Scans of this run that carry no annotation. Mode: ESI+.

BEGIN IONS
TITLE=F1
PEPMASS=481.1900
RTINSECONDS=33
110.9738 57
155.0689 88
209.9307 79
214.0996 52
217.0381 96
230.9763 74
273.9846 60
275.1013 60
280.0092 79
300.9538 55
303.9316 90
307.0274 49
337.9954 77
358.7883 118
378.9144 60
385.0755 68
389.0612 85
389.2856 55
395.1039 77
406.8229 96
416.9435 71
421.1646 99
446.9614 115
462.1099 74
463.1005 66
478.1571 57
479.1234 60
481.1861 999
END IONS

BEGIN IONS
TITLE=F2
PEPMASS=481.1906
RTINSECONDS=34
79.0088 59
82.0269 55
130.0676 45
132.1073 84
152.0032 104
173.0414 53
200.9402 73
221.0770 71
231.0999 63
255.0696 51
267.1323 80
268.9742 51
278.0057 45
288.7852 65
289.0193 45
295.0869 65
300.0552 45
303.0818 67
311.0711 45
327.1240 53
400.9232 47
424.1588 51
439.9470 55
466.3174 69
478.1972 71
478.6737 49
479.2366 67
481.1880 999
END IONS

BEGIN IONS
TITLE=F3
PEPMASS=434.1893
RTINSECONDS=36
115.1257 40
123.0524 35
140.0723 43
144.0104 50
152.0700 36
169.0947 55
177.1109 41
197.0406 35
198.1597 44
201.0644 32
223.1056 32
223.1624 43
244.1299 49
245.0630 32
249.0696 33
256.0653 33
268.0054 35
306.1327 49
323.1584 83
326.9904 34
335.1160 35
340.9906 35
349.1400 33
360.0511 41
368.2337 35
392.1773 32
393.1813 60
434.1894 999
END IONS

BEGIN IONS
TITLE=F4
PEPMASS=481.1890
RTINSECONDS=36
93.0569 42
140.0695 66
145.0518 62
150.0543 58
186.0854 69
192.0736 58
205.9518 93
222.0153 42
223.0322 58
235.0394 47
279.1445 42
309.0486 44
317.9161 60
321.0764 42
349.1575 62
353.0838 42
374.8050 42
401.9554 53
421.1753 47
427.0843 66
433.1143 42
440.4561 71
440.5085 60
448.9822 60
449.1215 75
459.5122 44
463.1747 89
481.1897 999
END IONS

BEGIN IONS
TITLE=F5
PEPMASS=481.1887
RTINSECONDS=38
130.0840 40
144.9796 53
166.0843 53
170.0039 45
176.0906 41
189.0089 53
197.0945 33
199.0957 31
227.2017 31
238.0378 33
246.3052 56
254.1129 45
269.0293 43
319.1358 53
343.2763 31
354.0898 35
363.1324 43
366.0556 46
371.0790 40
378.0141 56
399.3224 61
404.1271 58
417.4372 41
455.0660 41
456.8476 41
463.1764 63
478.1875 73
481.1914 999
END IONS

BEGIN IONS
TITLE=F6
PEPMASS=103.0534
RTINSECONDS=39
81.0328 47
84.9598 46
103.0538 999
END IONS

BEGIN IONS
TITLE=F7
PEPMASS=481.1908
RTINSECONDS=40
175.0110 23
190.0832 26
206.0100 19
209.1238 26
215.9662 23
228.9692 28
231.0683 21
238.1170 25
265.1054 22
266.0301 27
268.0745 25
299.9385 22
301.1202 26
312.0938 30
329.8464 20
339.0248 30
346.1321 26
349.0367 23
354.1475 32
397.0597 23
421.1577 26
439.9350 28
463.1723 56
463.8162 33
475.9884 21
478.1872 59
479.2442 25
481.1887 999
END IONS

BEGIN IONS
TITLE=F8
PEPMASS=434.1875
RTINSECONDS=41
151.8361 64
169.0979 258
175.0055 49
186.0581 41
189.0341 53
199.1580 41
200.1796 56
201.0675 147
216.1925 36
225.1785 38
235.0621 68
236.0575 37
267.1622 36
272.1466 36
277.0750 53
283.2612 49
305.0305 37
306.1154 36
323.1595 45
327.0186 44
374.1848 36
382.7009 46
388.1162 45
392.1778 58
397.1286 52
415.2127 41
416.1786 103
434.1902 999
END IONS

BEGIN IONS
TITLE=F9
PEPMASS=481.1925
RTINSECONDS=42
81.0731 25
164.9504 28
183.0917 17
184.9961 15
203.0547 15
218.0136 16
244.0551 16
254.0506 18
261.1033 16
280.1362 27
282.0251 15
299.0650 16
323.0254 20
330.0901 19
347.0540 18
356.9662 17
371.9707 17
395.1175 17
419.0357 21
433.1094 25
443.5453 24
457.1684 17
463.1409 17
463.1754 26
478.6954 23
478.7758 17
479.2101 41
481.1920 999
END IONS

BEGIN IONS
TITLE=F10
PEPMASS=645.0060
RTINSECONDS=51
167.0201 129
184.9187 204
253.0451 319
317.0898 156
322.9178 129
369.9243 115
388.1434 170
389.9496 238
418.7874 143
454.9674 129
497.0221 143
563.0190 143
578.0392 136
600.8840 265
601.2478 217
602.0124 211
604.0217 115
605.3044 122
615.8020 129
620.1870 122
641.4567 156
643.2475 673
645.0146 999
END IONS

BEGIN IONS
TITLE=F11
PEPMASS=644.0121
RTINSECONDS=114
155.0743 75
199.2406 56
246.0865 42
268.1127 56
276.9262 56
307.0067 49
351.9193 63
377.1210 65
380.8772 54
398.9743 47
416.9730 44
477.9913 51
517.9992 54
539.9843 59
563.0202 59
564.1620 129
577.9586 47
593.9694 59
602.0260 75
602.9979 42
605.0630 59
619.9542 63
624.7964 42
639.9546 47
640.9984 49
641.1177 51
642.2547 47
644.0080 999
END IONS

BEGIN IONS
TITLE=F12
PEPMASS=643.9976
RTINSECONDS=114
221.0649 253
246.9161 264
318.1460 437
333.2016 368
347.1168 264
370.9635 264
373.9654 345
375.8302 299
392.0631 264
395.9780 402
434.4041 379
439.9263 310
452.7812 356
457.0714 276
466.8984 322
482.0329 276
519.2918 356
541.9375 287
550.0284 459
556.9448 276
557.8490 253
574.9811 241
590.0592 241
602.0193 655
602.0758 345
641.0032 999
641.5001 299
642.0033 310
END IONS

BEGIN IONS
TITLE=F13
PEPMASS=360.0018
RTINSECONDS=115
86.0302 324
98.0347 196
99.0424 239
115.0757 265
127.0399 256
128.1028 205
132.1034 222
162.0773 230
185.0849 248
200.1387 444
203.0604 248
203.1022 188
213.0086 265
214.1174 196
220.0608 273
229.1557 213
231.2090 273
245.0609 239
259.0470 196
269.0906 854
296.9463 342
321.1002 213
323.0037 273
325.1671 290
335.1085 299
338.0322 282
338.2138 205
350.1321 999
END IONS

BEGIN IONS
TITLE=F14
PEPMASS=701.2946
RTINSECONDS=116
247.9300 77
280.1513 72
321.0949 127
332.8781 61
340.2364 75
348.1574 75
362.9318 97
365.1009 69
372.9716 58
449.1517 83
455.9945 66
501.2611 69
514.1464 124
517.7874 61
521.2218 144
522.2205 61
529.5458 97
546.9289 61
576.1851 86
584.1213 97
623.0712 58
634.5029 58
641.2288 61
644.0110 257
644.9559 105
683.2629 66
690.1981 77
701.2844 999
END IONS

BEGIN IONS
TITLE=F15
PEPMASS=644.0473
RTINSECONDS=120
166.0255 418
203.0915 328
205.1816 552
218.8698 268
234.8636 253
285.0500 418
289.2043 462
327.9717 507
328.0559 522
330.1527 418
353.9460 388
394.9949 328
461.6684 403
492.6521 418
516.8379 253
517.8195 268
523.1890 373
544.7486 328
562.0164 298
577.9315 373
595.2938 313
601.3323 283
602.0162 999
603.0186 626
603.0668 477
619.9325 358
637.9719 313
641.0089 656
END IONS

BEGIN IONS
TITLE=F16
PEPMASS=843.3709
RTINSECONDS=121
119.0684 108
127.0382 279
129.0531 89
143.0708 999
155.8600 164
157.0828 112
161.0824 233
179.0974 174
183.0847 89
185.0825 253
203.0877 296
221.1041 539
234.1217 108
243.1235 105
276.9182 99
279.1432 220
326.9782 89
327.0826 128
383.1613 131
419.9614 145
441.2036 105
513.0203 99
552.4377 115
622.0185 112
691.6656 115
703.7866 99
716.9854 108
726.2472 148
END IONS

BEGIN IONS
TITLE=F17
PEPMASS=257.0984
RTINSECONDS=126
82.0710 58
87.0435 61
90.9471 43
128.0619 48
169.1294 58
196.8562 89
198.1119 76
213.0085 76
223.1182 94
225.0679 109
232.9902 53
237.9432 81
238.1059 74
239.0790 84
243.9857 46
257.0959 999
END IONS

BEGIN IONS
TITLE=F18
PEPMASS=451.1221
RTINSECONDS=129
142.9372 66
144.0790 80
180.0696 118
190.0806 58
192.0593 63
233.0253 55
234.1162 58
245.0546 85
251.0904 72
274.9918 94
277.0970 58
285.3379 91
287.0946 83
297.0423 124
331.1704 151
332.1786 52
337.1557 52
371.0727 91
371.1413 61
379.2976 66
401.1448 96
404.1969 74
408.0359 61
419.7812 77
429.8304 80
449.1673 61
449.2282 63
451.1214 999
END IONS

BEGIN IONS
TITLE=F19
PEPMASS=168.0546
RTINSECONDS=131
84.9593 418
86.9549 33
102.9760 58
113.0363 48
125.9899 35
126.0426 33
126.9897 31
130.0771 23
139.0499 118
147.0366 34
148.0545 126
151.0809 26
151.0934 41
154.0546 71
156.0496 42
163.9639 48
168.0539 999
END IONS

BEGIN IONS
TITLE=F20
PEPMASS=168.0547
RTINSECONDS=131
84.9618 52
89.0580 36
91.0531 30
104.0317 33
125.9529 20
125.9915 32
126.0419 26
139.0523 132
142.9629 29
143.9970 53
146.1085 36
151.0273 23
151.0947 19
155.0416 33
162.0339 35
168.0547 999
END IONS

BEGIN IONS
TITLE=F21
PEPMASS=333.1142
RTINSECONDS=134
139.9783 76
148.0804 107
168.0832 117
184.1411 63
186.0198 88
188.1490 85
191.0305 101
204.1590 63
222.9774 101
232.9319 107
234.0092 85
244.0926 63
247.0948 145
269.1630 66
275.1188 132
279.2917 72
282.0207 69
285.1525 82
287.1052 268
290.0663 101
298.0880 79
305.8804 85
316.1134 72
316.9540 66
323.1780 91
323.8598 95
330.2928 69
333.1121 999
END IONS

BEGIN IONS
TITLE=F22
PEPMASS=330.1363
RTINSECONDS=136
149.0707 174
150.0763 162
159.0529 101
161.0730 153
163.0883 153
165.0706 152
176.0918 210
179.0844 158
181.0621 110
186.1490 98
187.0872 143
189.1034 133
205.0992 182
207.0721 127
211.0723 292
233.0910 150
234.0991 98
235.1081 107
247.1058 113
249.1080 130
253.1150 113
266.1147 158
279.0962 999
280.1077 137
281.1032 155
283.1275 223
285.1067 100
311.1207 130
END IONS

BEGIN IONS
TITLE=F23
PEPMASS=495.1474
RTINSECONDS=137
133.1050 36
148.0763 38
153.0675 38
175.1212 36
185.0820 36
213.1119 38
230.0408 33
246.1084 35
327.1313 39
331.9141 38
334.1696 39
340.1295 54
357.1371 38
367.1355 49
375.1396 54
375.1974 150
376.1974 64
416.0044 41
433.0623 46
441.2052 57
446.9981 39
451.1602 53
453.1584 33
457.1298 38
459.1761 38
465.1410 61
479.2239 53
495.1500 999
END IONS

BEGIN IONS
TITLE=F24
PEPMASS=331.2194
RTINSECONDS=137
87.0462 106
149.0687 88
150.0734 142
158.0665 66
159.0932 90
161.0746 119
165.0695 125
165.0995 71
174.0778 70
176.0917 122
177.0959 78
186.1508 100
187.0824 89
188.0715 61
189.1026 101
196.0807 124
205.0960 64
207.0748 152
211.0700 207
215.0796 69
233.0927 221
235.1087 206
265.1143 296
279.0986 729
280.0979 273
283.1289 201
311.1232 83
329.1355 999
END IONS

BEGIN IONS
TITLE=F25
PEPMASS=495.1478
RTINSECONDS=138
111.0418 41
216.9505 48
229.1193 41
246.1163 45
257.9733 37
258.0875 35
259.1318 39
262.1075 53
264.9819 45
293.1870 57
304.1173 57
304.1965 34
351.1243 47
351.1545 50
363.0569 34
373.0230 54
375.1960 137
382.7939 34
408.8892 39
415.1454 35
425.1692 47
446.0147 35
457.1407 34
466.9436 38
475.0894 47
493.1178 50
493.1826 59
495.1465 999
END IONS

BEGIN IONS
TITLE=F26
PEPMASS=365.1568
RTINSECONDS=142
305.1566 91
363.1618 999
365.1577 157
END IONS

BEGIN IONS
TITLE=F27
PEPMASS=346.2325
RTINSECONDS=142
89.0592 471
133.0855 424
134.0887 44
177.1117 185
221.1377 58
283.1753 61
327.2006 999
328.2047 271
329.2016 58
344.2261 67
END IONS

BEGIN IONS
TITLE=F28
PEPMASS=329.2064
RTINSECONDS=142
89.0594 999
90.0625 58
133.0853 907
134.0893 91
177.1108 484
178.1168 52
221.1364 69
239.1472 88
283.1764 62
284.1760 43
327.2011 956
END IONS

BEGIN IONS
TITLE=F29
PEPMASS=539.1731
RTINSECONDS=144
82.0702 44
114.0911 40
148.0788 38
158.0912 59
182.1239 47
211.0704 58
215.0833 40
215.9937 42
222.0774 47
246.1104 54
251.9539 56
303.0505 49
320.3503 56
339.0605 40
351.0822 40
355.0764 59
365.0503 70
366.1540 40
419.2327 68
422.1985 49
464.0940 45
489.1234 61
489.6624 47
495.8446 44
496.1423 42
514.9762 59
536.2641 49
539.1740 999
END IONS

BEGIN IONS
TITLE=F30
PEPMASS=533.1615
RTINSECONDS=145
123.0669 82
140.0678 51
175.1401 107
207.0553 64
229.0991 59
233.0738 158
245.1089 51
273.9232 57
300.1945 59
352.8846 62
369.8619 49
375.1656 49
378.1339 98
391.1387 51
401.4879 66
415.0082 62
428.1196 51
437.2351 999
438.2417 92
439.2298 72
453.2076 90
468.9886 49
485.0659 53
494.3172 49
503.5286 57
531.1844 96
531.3032 57
533.1617 390
END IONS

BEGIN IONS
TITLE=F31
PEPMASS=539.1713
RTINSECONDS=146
136.9908 47
177.0479 37
216.1269 38
219.9218 45
222.0257 33
239.0881 32
279.1187 37
281.1135 32
283.1128 76
285.1003 36
304.3607 36
310.0306 35
323.3304 41
377.1285 33
378.1456 37
392.4501 50
419.2276 164
420.2273 52
428.0515 47
437.2451 42
447.0300 33
470.1634 42
477.0426 47
490.0645 46
495.0712 40
505.4228 35
514.4482 36
539.1714 999
END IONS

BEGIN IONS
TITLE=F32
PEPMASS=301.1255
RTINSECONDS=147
98.0927 53
120.0800 51
123.1179 49
130.0867 61
132.1016 104
144.1019 123
181.0468 47
185.0936 55
207.0682 45
208.9894 51
210.0180 55
223.0551 47
226.1094 43
230.9197 65
235.0582 39
239.1129 59
243.0986 45
245.0533 37
251.1452 57
252.2025 53
255.2061 37
256.0936 53
261.0775 39
261.9002 53
263.1190 65
281.0532 41
299.1703 84
301.1254 999
END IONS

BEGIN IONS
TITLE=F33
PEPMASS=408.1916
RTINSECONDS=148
111.0408 58
133.9667 70
169.1014 63
201.1248 56
203.9756 81
207.0283 53
217.9722 79
218.1367 74
246.1131 72
252.1129 63
259.0479 56
262.1291 74
267.0553 65
275.1211 139
292.0583 67
306.1622 60
319.1082 70
319.1375 76
321.1193 65
321.2062 67
362.9780 56
363.1454 90
363.1564 97
388.2057 58
405.6757 72
406.1486 58
406.1833 109
408.1896 999
END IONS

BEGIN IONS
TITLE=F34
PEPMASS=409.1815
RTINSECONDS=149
251.1040 44
407.1877 999
409.1809 729
END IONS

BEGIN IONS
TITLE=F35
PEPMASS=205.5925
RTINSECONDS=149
80.0506 64
91.0228 47
107.0574 73
115.9427 87
124.0201 46
126.0448 96
139.0536 281
145.0180 314
145.9282 44
150.0287 42
152.0631 62
155.9929 46
161.0640 562
161.9796 47
163.0252 219
164.0319 53
165.9900 46
174.0700 61
182.0059 59
183.0241 59
183.0772 999
189.0423 155
195.9021 47
202.0640 73
203.0212 47
END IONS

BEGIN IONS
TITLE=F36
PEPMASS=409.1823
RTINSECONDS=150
349.1813 89
407.1888 999
409.1833 346
END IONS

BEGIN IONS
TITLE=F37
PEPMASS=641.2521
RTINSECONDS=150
89.0591 199
133.0858 217
156.0115 116
177.1103 111
221.1418 41
271.0313 249
371.2259 999
372.2297 189
END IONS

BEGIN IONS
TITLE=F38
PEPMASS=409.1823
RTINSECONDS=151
349.1827 110
407.1877 999
409.1864 94
END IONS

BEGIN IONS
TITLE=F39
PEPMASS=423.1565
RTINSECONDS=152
126.0902 50
176.1079 41
189.0550 43
216.9796 66
217.0416 51
217.1045 46
231.0873 60
233.0736 86
271.0335 43
273.0399 50
277.0257 56
277.0957 45
295.0934 56
308.1405 41
326.9873 61
363.1685 60
364.1539 46
365.1479 56
375.1635 45
385.1315 51
406.2355 53
421.1647 999
423.1555 991
END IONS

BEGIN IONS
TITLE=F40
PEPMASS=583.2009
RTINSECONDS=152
109.0326 74
159.0652 46
197.0558 43
210.9312 39
212.0247 51
260.7686 41
269.0991 60
301.8580 48
333.9443 45
345.0075 62
375.2080 45
392.0401 41
443.9703 45
448.8087 39
463.2503 204
464.2575 170
482.8848 43
483.1423 82
483.2673 103
496.3890 51
501.2223 51
504.0757 41
504.3213 41
505.2213 45
567.2809 43
568.2946 43
580.3169 62
583.2022 999
END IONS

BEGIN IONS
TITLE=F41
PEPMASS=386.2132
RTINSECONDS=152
89.0584 442
103.0390 168
133.0855 413
134.0892 59
177.1125 253
221.1305 56
235.1186 61
327.2009 45
371.2275 999
372.2329 81
END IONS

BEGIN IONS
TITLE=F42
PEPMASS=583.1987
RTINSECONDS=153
140.0676 76
141.1025 57
156.0102 65
180.9736 65
183.1059 84
191.0801 51
220.0271 51
254.0579 57
321.2615 68
360.9051 63
409.1162 57
417.0655 65
424.1051 49
444.9057 76
459.2154 49
463.2537 154
464.2570 107
481.2632 148
482.2595 67
483.2581 93
484.1349 49
484.2801 63
495.7872 59
499.0762 51
558.0684 67
569.8871 80
581.2042 59
583.2006 999
END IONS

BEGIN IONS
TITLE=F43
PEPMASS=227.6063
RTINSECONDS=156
104.0324 50
118.0393 56
126.0393 53
126.1518 65
139.0486 106
145.0152 184
147.0153 69
150.0967 53
152.0608 104
161.0643 808
163.0285 421
164.1321 47
171.0374 87
174.0530 47
174.0738 92
180.0996 53
183.0782 999
184.0801 53
189.0397 279
193.0362 47
205.0239 58
205.0903 982
206.0489 58
207.0530 355
208.0548 51
208.0928 51
209.0591 47
225.0629 104
END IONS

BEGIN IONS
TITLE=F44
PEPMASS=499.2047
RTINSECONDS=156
159.1194 47
163.0258 47
189.0453 88
190.0449 47
233.0667 200
238.1180 47
245.1440 52
251.0797 243
268.0576 55
277.0934 254
278.1075 82
289.8403 52
321.1258 104
322.1216 60
332.0391 60
362.9990 51
409.1730 223
416.1586 51
450.9102 66
451.2419 49
453.1395 49
453.1990 999
454.2055 336
455.5201 62
457.1064 58
479.2469 137
480.2489 54
497.2531 317
END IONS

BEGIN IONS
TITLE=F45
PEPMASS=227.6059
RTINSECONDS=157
88.0659 48
100.9910 62
119.0015 66
126.0435 155
139.0520 418
145.0164 237
161.0633 530
162.0625 87
163.0299 299
171.0313 51
174.0703 83
175.0267 61
181.0356 95
181.9557 57
183.0790 553
184.9869 48
187.0830 54
189.0430 277
194.7864 69
196.0903 93
203.0288 48
204.9604 46
205.0922 999
206.1004 54
207.0539 484
208.0956 83
209.0588 53
225.9968 54
END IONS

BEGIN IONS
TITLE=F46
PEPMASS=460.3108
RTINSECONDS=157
87.0439 88
133.0836 230
152.0698 126
176.0992 162
177.1147 110
195.0520 101
232.1159 101
234.0969 120
239.1554 101
245.9816 91
287.1354 91
309.1499 94
338.7763 101
371.2036 88
381.1486 101
384.1127 152
415.2477 661
416.2554 104
417.2190 101
418.2808 107
420.9179 88
425.2185 104
426.6615 107
439.2099 126
441.1991 91
443.2094 289
451.1859 91
460.3105 999
END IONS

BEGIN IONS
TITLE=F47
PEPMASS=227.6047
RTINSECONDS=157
113.9618 68
118.9995 70
126.0391 126
138.0523 85
139.0509 80
145.0152 210
146.0232 114
147.0245 99
148.0537 145
152.0566 271
152.1050 63
161.0653 532
163.0091 65
163.0275 184
163.0723 63
163.9424 92
171.1134 123
174.0790 65
180.1029 99
181.1018 97
182.0687 94
183.0763 812
183.7825 63
189.0405 367
199.0699 82
205.0909 999
207.0520 220
208.0633 97
END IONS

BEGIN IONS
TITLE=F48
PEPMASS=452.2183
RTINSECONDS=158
393.2094 685
394.2128 168
452.2171 999
END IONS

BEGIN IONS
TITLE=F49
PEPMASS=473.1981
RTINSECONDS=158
89.0605 73
116.0682 39
133.9920 51
134.0682 66
149.9938 45
165.0565 48
198.0944 39
207.0195 44
213.1273 37
241.0359 36
266.0675 72
267.0419 44
269.1271 52
270.9243 39
287.1406 44
300.0883 81
305.0200 57
305.1231 44
307.0586 46
340.1550 52
351.1000 36
372.9884 40
411.5074 42
427.2103 46
433.0438 37
436.9963 50
471.1630 59
473.1952 999
END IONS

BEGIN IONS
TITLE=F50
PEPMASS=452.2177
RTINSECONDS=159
393.2097 516
394.2120 93
452.2186 999
END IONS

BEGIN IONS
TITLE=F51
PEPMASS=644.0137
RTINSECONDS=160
87.0414 87
129.1011 78
136.0471 78
149.0989 104
205.0193 95
297.9962 90
331.9527 81
351.0645 101
351.1012 107
379.9195 92
381.2474 90
413.8723 78
414.1273 84
433.2083 92
440.9867 101
462.0900 98
469.9187 81
480.0242 147
493.2424 81
498.2523 78
501.9891 101
561.2402 144
564.3553 121
569.3160 124
602.0295 141
641.0002 329
642.0131 110
644.0137 999
END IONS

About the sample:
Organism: Homo sapiens
Acquired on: maXis impact HD
Run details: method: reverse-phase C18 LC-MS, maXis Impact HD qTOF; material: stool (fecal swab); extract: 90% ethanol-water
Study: American Gut Phase 1 - Metabolomics
